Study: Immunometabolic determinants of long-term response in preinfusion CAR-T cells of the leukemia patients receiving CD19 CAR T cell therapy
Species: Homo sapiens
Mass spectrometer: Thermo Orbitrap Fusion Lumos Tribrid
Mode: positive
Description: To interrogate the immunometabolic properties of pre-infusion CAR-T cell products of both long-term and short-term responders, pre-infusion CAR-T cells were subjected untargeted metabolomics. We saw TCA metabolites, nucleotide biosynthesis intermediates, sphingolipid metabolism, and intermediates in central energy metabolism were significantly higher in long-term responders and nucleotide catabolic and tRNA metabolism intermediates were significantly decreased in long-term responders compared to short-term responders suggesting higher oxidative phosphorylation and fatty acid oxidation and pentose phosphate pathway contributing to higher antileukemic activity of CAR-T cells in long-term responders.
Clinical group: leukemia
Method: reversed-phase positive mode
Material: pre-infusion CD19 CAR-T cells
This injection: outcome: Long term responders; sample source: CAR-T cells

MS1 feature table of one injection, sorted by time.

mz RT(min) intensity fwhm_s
132.0767 1.11 1.9e6 3
131.1178 1.12 1.8e6 6
116.0705 1.15 1.6e7 3
123.0553 1.16 2.0e6 3
124.0523 1.20 2.3e6 16
134.0270 1.20 1.9e6 2
123.0553 1.21 2.1e6 6
324.0593 1.22 9.0e6 4
346.0412 1.22 3.3e6 4
131.1178 1.22 2.1e6 8
112.0505 1.22 1.8e6 4
365.1056 1.23 9.0e7 3
360.1503 1.23 7.7e6 3
381.0793 1.23 4.8e6 3
485.0644 1.23 2.6e6 4
242.1153 1.24 2.6e6 7
189.0871 1.25 1.6e6 3
131.1178 1.30 2.1e6 3
560.0789 1.32 5.5e6 6
582.0609 1.32 1.7e6 6
124.0523 1.33 2.1e6 4
123.0553 1.33 1.9e6 9
131.1178 1.36 2.1e6 3
124.0523 1.37 2.2e6 6
118.0862 1.39 1.9e6 12
152.0567 1.44 2.0e6 3
325.0433 1.45 9.1e6 3
347.0252 1.45 6.2e6 4
671.0611 1.45 1.8e6 3
649.0791 1.45 1.5e6 3
131.1178 1.46 2.2e6 6
124.0524 1.47 2.1e6 6
148.1184 1.50 2.3e6 4
191.0485 1.50 1.8e6 4
450.1724 1.50 1.6e6 3
126.1364 1.51 2.5e8 4
125.1304 1.51 4.6e6 3
118.0862 1.53 3.1e6 3
348.0705 1.55 2.2e8 4
136.0617 1.55 1.1e7 15
370.0525 1.55 6.7e6 4
695.1334 1.55 6.6e6 3
717.1150 1.55 1.6e6 2
192.1595 1.56 9.8e6 3
204.1229 1.56 6.2e6 3
711.1284 1.56 3.0e6 3
139.0501 1.56 2.0e6 3
157.0971 1.56 1.7e6 3
364.0654 1.57 1.5e7 4
349.0544 1.57 2.5e6 3
152.0567 1.57 2.2e6 4
308.0913 1.58 3.6e7 3
330.0731 1.58 2.4e6 4
137.0457 1.59 1.6e7 4
131.1178 1.59 2.1e6 8
102.1277 1.59 1.9e6 4
159.0277 1.60 1.8e6 4
123.0553 1.60 9.7e6 6
268.2455 1.64 5.4e6 71
141.9586 1.64 2.1e6 30
214.0860 1.73 8.3e6 7
446.0230 1.73 1.8e6 5
219.0413 1.74 2.2e7 6
124.0523 1.77 2.5e6 14
124.0523 1.82 2.5e6 7
364.0655 1.84 3.2e6 7
131.1178 1.86 2.1e6 8
308.0913 1.95 8.3e6 6
137.0457 2.00 4.8e6 5
137.0457 2.03 6.4e6 4
124.0523 2.03 2.6e6 8
124.0523 2.06 2.7e6 9
143.0815 2.07 1.6e6 192
214.0859 2.09 6.9e6 6
219.0413 2.10 1.5e7 6
118.0862 2.10 2.0e6 81
131.1178 2.11 2.1e6 25
124.0523 2.23 2.3e6 3
130.0498 2.24 2.8e6 7
123.0553 2.30 2.6e6 10
124.0523 2.30 2.5e6 17
131.1178 2.44 2.2e6 7
123.0553 2.46 2.3e6 3
131.1178 2.49 1.9e6 8
123.0553 2.51 2.2e6 3
124.0523 2.55 2.5e6 5
471.4411 2.66 3.3e6 132
245.2296 2.66 3.2e6 132
223.0637 2.67 1.7e7 135
299.0619 2.68 5.8e6 132
281.0511 2.68 2.7e6 136
104.0421 2.68 2.0e6 4
298.0828 2.68 1.8e6 130
124.0523 2.70 2.6e6 6
123.0553 2.71 2.4e6 18
105.0484 2.72 2.0e6 5
283.0576 2.72 2.4e6 9
124.0523 2.74 2.4e6 4
182.0813 2.75 1.7e6 15
124.0523 2.81 2.5e6 8
